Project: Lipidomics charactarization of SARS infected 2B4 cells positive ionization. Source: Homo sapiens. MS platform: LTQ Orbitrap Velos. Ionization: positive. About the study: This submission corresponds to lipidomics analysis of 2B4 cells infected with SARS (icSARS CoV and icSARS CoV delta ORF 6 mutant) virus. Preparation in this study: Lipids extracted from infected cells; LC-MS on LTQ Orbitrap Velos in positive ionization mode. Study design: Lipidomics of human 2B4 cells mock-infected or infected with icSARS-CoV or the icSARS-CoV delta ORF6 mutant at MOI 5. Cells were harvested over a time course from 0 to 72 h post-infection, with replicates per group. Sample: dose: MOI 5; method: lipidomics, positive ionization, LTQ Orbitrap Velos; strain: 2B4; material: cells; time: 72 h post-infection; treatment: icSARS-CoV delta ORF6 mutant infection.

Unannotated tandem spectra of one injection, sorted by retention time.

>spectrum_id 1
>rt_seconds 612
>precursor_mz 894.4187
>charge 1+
#Product m/z,Abundance
877.3534,5943
876.5596,9999
875.7892,2055
859.4210,8874
851.3941,2242
794.4282,2572
760.4171,2702
759.5755,2093
709.7017,2730
634.6089,5871
633.6445,3104
612.5737,2932
611.5436,4286
283.0876,1870

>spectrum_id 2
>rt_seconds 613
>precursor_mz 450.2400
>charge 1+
#Product m/z,Abundance
441.3814,300
433.8748,458
433.1842,9999
432.2784,2306
431.2740,266
415.1664,645
414.1439,235
395.1992,277
394.0966,1427
393.1696,419
383.2139,1510
380.3487,236
299.1584,449
298.1132,358

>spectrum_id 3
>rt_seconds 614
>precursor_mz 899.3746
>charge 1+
#Product m/z,Abundance
882.3229,6552
881.3847,9347
864.5266,1711
863.6590,2140
843.4564,1148
826.1758,1163
824.4850,1056
749.2542,987
738.4159,1233
639.4826,9999
601.3093,2058
487.1846,1021
469.2137,1724
453.2968,4711

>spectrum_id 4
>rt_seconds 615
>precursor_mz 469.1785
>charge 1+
#Product m/z,Abundance
452.2964,348
451.2293,1434
441.2394,221
423.2496,217
409.4906,238
321.0807,790
319.9447,216
319.0854,9999
297.1487,220
133.0080,209

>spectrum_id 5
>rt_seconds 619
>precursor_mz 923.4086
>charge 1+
#Product m/z,Abundance
914.5982,1299
906.5314,1215
905.4587,6537
888.5118,1338
887.6742,2280
801.2357,1002
775.2628,1233
773.2905,2239
747.6539,1103
663.5385,9999
649.6685,1136
641.5565,1189
627.4365,1189
493.1892,1562

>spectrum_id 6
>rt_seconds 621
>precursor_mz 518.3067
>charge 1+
#Product m/z,Abundance
501.2413,9999
500.2862,6479
491.2739,371
488.3457,499
487.6506,384
483.2804,5424
482.1035,551
472.2663,1304
462.3694,579
458.2495,426
431.3074,523
424.2284,763
297.0276,713
184.0645,626

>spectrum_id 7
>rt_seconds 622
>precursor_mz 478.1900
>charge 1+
#Product m/z,Abundance
469.7262,1208
461.1968,7782
460.1833,8285
432.1766,9999
415.1955,3037
358.0935,1653
357.1682,1153
328.1846,1409
281.1335,1514
253.1052,1964
251.1012,1866
121.0261,1158
120.0107,3667
119.0321,8066

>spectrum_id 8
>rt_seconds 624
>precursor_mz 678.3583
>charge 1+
#Product m/z,Abundance
662.0881,369
661.3997,9999
660.2682,1011
643.3982,429
493.2716,1710
184.0638,865

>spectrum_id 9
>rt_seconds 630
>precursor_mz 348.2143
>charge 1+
#Product m/z,Abundance
331.1573,4265
330.1827,9999
313.2116,832
306.1810,1017
304.2537,843
302.1201,1583
292.1337,867
284.1328,7572
266.0931,927
242.1920,1111
230.1736,1653
213.0228,4025
202.0370,2085
187.0981,9818

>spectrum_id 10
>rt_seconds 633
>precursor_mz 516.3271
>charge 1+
#Product m/z,Abundance
499.2628,9999
498.2818,4604
486.3253,1592
485.3432,632
481.2968,2101
470.2643,919
460.2532,857
456.2813,545
416.1934,665
415.1974,1941
382.1801,452
375.2590,2386
293.2113,806
138.0166,1310

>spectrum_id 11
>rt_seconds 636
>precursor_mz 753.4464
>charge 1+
#Product m/z,Abundance
741.9182,453
736.4490,5473
735.3365,2519
723.3013,681
718.3856,1131
710.3893,565
709.4305,1185
707.3705,510
693.4008,6869
677.4927,462
339.2131,9999
293.1438,3615
279.1829,1442
233.1429,3008

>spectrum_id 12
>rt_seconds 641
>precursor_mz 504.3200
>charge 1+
#Product m/z,Abundance
488.0105,467
487.2784,9999
486.3599,1820
469.2782,3039
459.3875,1015
458.2543,389
444.2897,302
430.2885,415
419.3100,595
417.2636,485
416.1633,300
415.2076,2428
413.1153,465
363.2576,543
